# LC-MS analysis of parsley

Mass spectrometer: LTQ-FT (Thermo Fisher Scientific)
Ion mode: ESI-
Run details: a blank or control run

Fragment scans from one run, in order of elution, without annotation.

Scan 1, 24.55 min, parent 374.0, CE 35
282.0 68
285.0 2
316.9 3
328.0 100
329.6 9
330.3 3
345.5 3
350.4 15
355.8 10

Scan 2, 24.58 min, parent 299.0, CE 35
253.0 100
281.0 2

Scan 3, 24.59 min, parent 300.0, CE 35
207.1 5
232.0 5
253.1 20
254.1 100
256.1 7
282.1 8
290.3 4

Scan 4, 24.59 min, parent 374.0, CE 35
236.0 2
267.9 3
272.1 2
282.0 73
288.5 3
299.8 3
328.0 100
330.1 4
355.9 13
356.8 3

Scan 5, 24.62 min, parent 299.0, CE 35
207.1 2
253.1 100

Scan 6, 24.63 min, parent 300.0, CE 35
200.8 3
202.9 3
212.0 4
253.1 5
254.0 100
255.8 4
282.0 7

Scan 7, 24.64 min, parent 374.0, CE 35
282.0 54
306.0 3
312.0 5
328.0 100
330.8 9
338.0 2
355.4 13
356.0 13

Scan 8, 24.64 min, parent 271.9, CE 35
180.0 3
225.9 35
228.0 2
228.8 4
236.0 28
254.0 24
255.0 10
256.9 100

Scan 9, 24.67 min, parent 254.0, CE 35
207.0 17
207.9 100
209.6 5
215.9 2
218.0 18
220.9 2
236.0 48

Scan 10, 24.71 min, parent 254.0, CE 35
192.7 3
193.4 2
207.0 28
208.1 100
210.0 7
215.9 6
217.9 16
222.0 2
236.0 64
239.2 3

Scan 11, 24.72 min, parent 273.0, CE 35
180.9 5
227.1 100
228.8 3
255.0 4
257.9 8

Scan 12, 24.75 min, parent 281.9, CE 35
236.0 100
238.0 4
245.9 3
253.8 2

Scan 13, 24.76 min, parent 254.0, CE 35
207.2 45
208.1 100
209.1 2
210.0 4
215.8 14
217.9 28
224.0 3
236.0 42

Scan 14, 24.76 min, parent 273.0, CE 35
180.9 3
227.0 100
228.9 4
255.1 3
258.0 5

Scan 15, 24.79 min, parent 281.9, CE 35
235.9 100
237.9 6
245.8 2

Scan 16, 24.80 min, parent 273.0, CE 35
180.9 4
227.1 100
229.1 4
255.0 4
258.0 6

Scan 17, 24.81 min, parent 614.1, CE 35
468.6 11
526.9 29
546.1 12
568.0 100
568.8 31
571.3 13
585.4 54
591.0 54
595.8 16

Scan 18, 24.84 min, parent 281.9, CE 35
236.0 100
238.0 7
245.9 3

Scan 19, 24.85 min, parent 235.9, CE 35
145.9 100
148.0 12
191.4 10
192.0 98
207.2 3
220.9 72

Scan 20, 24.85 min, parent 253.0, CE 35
207.1 100

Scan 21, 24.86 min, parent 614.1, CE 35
520.9 46
523.7 13
556.9 14
567.8 100
570.0 17
570.6 71
581.7 30
591.1 48
595.2 50
596.5 43
604.2 10
605.3 67
606.4 11

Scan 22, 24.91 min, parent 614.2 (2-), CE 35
514.0 93
521.6 35
523.5 31
552.9 28
565.5 19
567.8 100
570.6 60
586.8 94
590.6 37
598.7 73
604.7 99
714.0 23

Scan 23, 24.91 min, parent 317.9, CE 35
221.9 2
226.0 10
272.0 100
273.4 3
298.4 3
300.0 13

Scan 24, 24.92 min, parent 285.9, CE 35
218.1 2
223.8 4
239.9 100
241.9 15
248.0 4
267.6 4
268.7 5

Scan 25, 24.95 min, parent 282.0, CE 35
235.9 100
238.0 4

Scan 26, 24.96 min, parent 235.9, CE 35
145.9 78
147.9 15
191.9 100
221.1 59

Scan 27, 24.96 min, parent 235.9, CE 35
145.9 79
147.9 17
190.1 3
191.8 100
221.0 78

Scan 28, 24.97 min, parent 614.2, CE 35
539.4 98
540.7 40
545.4 28
553.7 62
560.6 71
567.7 100
570.9 52
571.8 47
576.9 30
578.2 46
581.9 75
595.5 16
599.2 39
602.3 78

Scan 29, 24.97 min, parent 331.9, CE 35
213.0 2
232.9 2
239.8 14
285.9 100
287.9 3
314.3 3

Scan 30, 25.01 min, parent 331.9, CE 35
236.2 2
239.9 12
261.4 2
285.9 100
287.7 4
288.4 3
304.0 2
314.1 3

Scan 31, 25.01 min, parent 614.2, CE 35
479.4 5
558.9 9
567.9 92
596.0 100
596.7 13
605.7 17

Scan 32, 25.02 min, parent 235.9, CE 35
145.8 69
148.0 16
191.9 100
221.0 83

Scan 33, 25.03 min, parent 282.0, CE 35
236.0 100
238.0 4
246.1 2

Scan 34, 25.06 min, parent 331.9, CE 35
227.1 2
240.1 19
257.8 3
269.2 3
271.2 3
285.9 100
304.1 7
314.0 3
332.0 3

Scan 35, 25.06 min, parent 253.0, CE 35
207.0 100
208.9 4

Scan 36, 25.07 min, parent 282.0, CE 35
236.0 100
238.1 4

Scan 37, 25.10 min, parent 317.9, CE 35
221.9 3
225.8 6
272.0 100
273.9 6
299.3 4
300.1 7

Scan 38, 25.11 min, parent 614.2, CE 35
524.8 29
526.1 10
539.0 41
556.6 21
560.8 100
567.8 62
569.4 80
570.2 41
591.7 13
596.4 78
611.0 10

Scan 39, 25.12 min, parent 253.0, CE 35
207.1 100
208.9 2

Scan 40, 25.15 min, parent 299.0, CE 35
253.0 100

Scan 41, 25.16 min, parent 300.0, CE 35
207.1 3
208.1 3
253.2 17
254.1 100
282.0 7

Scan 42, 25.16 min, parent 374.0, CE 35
282.0 59
285.9 2
306.2 4
311.8 6
327.0 2
328.1 100
346.7 4
355.8 17
359.2 2
364.3 4

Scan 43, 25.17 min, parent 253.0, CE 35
207.0 100

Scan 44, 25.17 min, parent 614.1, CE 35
274.1 18
510.7 15
523.8 48
552.0 32
565.4 15
566.6 47
569.0 6
570.8 100
572.9 11
583.8 43
591.9 36
595.8 18
597.0 47
605.8 14

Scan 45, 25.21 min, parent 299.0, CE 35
253.1 100

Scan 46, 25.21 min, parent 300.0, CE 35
206.9 9
253.0 20
254.1 100
256.1 6
264.0 3
281.9 9
283.1 4
285.1 3

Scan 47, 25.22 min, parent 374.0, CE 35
235.8 4
281.3 7
282.0 88
285.8 6
306.0 6
311.9 7
328.0 100
332.2 5
338.9 3
350.5 6
351.8 8
355.8 51
358.8 8
359.8 7

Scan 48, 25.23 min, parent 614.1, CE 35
412.4 20
523.8 14
555.3 100
567.2 20
567.8 16
569.5 18
570.6 31
585.7 22
587.0 21
597.0 75
612.6 49

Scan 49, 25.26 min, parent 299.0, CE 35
253.1 100

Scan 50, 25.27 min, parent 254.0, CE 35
164.0 2
207.0 29
208.1 100
210.1 5
215.8 4
217.8 14
235.9 41

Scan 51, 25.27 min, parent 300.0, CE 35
207.1 4
253.1 16
254.0 100
255.1 3
256.0 9
256.9 4
281.4 6
282.0 6
291.3 2

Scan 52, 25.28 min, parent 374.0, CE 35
225.9 4
272.3 4
278.2 2
282.1 67
289.3 2
300.0 2
328.0 100
328.8 3
330.0 3
356.0 17
365.4 6

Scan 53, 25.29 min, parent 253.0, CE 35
207.0 100
209.1 2

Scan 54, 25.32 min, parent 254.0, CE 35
206.9 23
208.1 100
209.0 2
209.9 3
215.8 4
218.0 18
236.0 66
238.9 3

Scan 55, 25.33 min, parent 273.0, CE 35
181.0 4
227.0 100
237.1 4
255.0 4
258.0 9

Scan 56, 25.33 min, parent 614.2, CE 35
541.7 21
552.9 100
566.5 19
568.7 21
570.6 26
597.1 30
598.4 18

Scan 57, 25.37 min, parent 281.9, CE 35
235.9 100
238.1 4

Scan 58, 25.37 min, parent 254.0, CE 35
186.0 2
197.6 5
207.1 30
208.0 100
209.4 2
210.1 9
218.0 13
236.0 69
238.9 8

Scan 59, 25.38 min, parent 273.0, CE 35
227.1 100
229.2 4
255.1 5
257.9 7

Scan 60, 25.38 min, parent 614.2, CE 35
207.1 20
428.9 11
567.6 54
568.8 58
570.0 96
596.0 60
604.5 100

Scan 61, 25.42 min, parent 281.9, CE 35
235.9 100
238.1 5
246.0 2

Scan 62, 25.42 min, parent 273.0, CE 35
180.9 3
227.1 100
229.0 3
255.0 3
258.0 4

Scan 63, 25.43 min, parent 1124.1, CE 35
1123.4 100

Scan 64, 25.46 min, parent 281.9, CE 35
236.0 100
238.1 3
263.8 2

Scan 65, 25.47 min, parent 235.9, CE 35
145.9 62
147.9 10
191.8 100
221.0 61

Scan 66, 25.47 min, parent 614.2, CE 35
469.2 14
525.6 24
546.6 24
552.9 24
556.9 45
565.5 45
570.0 5
571.1 12
585.0 12
595.8 56
605.8 100

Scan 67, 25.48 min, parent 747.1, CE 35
438.1 26
678.7 32
701.0 57
747.4 100

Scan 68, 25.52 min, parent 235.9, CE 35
145.9 85
148.0 20
191.9 100
221.0 64

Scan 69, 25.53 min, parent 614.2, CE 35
211.9 70
526.1 59
569.9 32
591.8 100
595.8 73

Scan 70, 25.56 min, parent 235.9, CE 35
145.9 66
148.0 15
191.9 100
220.9 61

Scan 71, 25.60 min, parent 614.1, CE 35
478.0 7
545.6 9
548.8 45
567.6 19
569.0 51
570.0 13
573.7 10
578.8 7
579.8 33
595.7 100
597.1 31
605.1 99

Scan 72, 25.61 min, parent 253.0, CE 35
207.0 100
208.9 3

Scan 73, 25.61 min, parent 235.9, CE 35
145.9 62
148.0 15
191.4 13
192.0 100
221.0 66

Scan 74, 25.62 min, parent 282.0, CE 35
236.0 100
238.0 4
263.9 2

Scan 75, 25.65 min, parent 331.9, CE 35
240.0 12
286.0 100
296.0 3
316.9 3

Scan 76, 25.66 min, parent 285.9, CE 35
173.1 4
198.1 4
239.9 100
247.9 6
250.0 4
257.8 7
266.9 3
267.9 7
286.0 3

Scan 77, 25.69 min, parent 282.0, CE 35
235.9 100
238.1 4
245.9 2
263.9 2

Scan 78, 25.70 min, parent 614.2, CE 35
495.5 14
529.3 21
573.8 32
577.7 13
583.1 21
585.0 47
586.0 42
591.3 19
596.5 100
599.3 51
613.8 35

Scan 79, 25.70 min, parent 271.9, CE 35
200.0 9
221.2 2
225.1 5
226.0 51
227.9 2
236.0 31
244.3 2
253.9 22
255.1 6
257.0 100

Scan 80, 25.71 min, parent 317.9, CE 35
114.0 2
202.2 4
222.0 3
225.9 19
245.4 2
250.0 2
261.0 6
271.0 7
272.0 100
273.1 2
274.0 13
298.9 5
300.1 8
303.1 3

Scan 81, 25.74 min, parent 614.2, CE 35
413.5 46
467.9 32
510.0 52
516.9 45
521.4 100
527.9 45
542.2 69
546.5 37
552.9 62
567.8 52
568.6 98
589.0 34
590.4 66
595.9 50

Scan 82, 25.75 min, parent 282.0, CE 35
236.0 100
238.0 5

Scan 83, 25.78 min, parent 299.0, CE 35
207.0 2
253.0 100

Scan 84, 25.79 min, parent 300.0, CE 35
206.3 4
253.0 17
254.1 100
255.9 5
282.1 6

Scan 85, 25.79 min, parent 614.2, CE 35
469.2 12
502.7 20
540.7 23
554.6 13
557.5 37
567.9 27
568.9 100
572.8 15
577.8 38
584.3 91
592.5 73
595.8 19
596.8 8

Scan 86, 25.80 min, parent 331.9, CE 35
237.9 3
240.0 7
285.9 100
286.9 3
304.4 2

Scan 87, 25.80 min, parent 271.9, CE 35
144.0 3
225.8 33
227.9 5
236.0 24
254.0 14
255.2 10
256.9 100

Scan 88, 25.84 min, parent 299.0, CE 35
207.0 3
253.0 100

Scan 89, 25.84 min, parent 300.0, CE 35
232.0 6
253.0 22
254.0 100
256.1 4
264.0 2
282.1 7
282.8 2

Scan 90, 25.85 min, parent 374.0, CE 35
235.9 6
268.1 12
280.9 9
281.9 100
283.9 5
286.1 7
327.5 17
328.1 87
329.7 10
330.3 14
337.8 15
351.6 7
355.9 21
359.1 9

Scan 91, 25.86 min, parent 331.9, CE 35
203.0 3
240.0 3
275.1 3
286.0 100
296.1 4
304.0 4
313.2 3
314.2 8
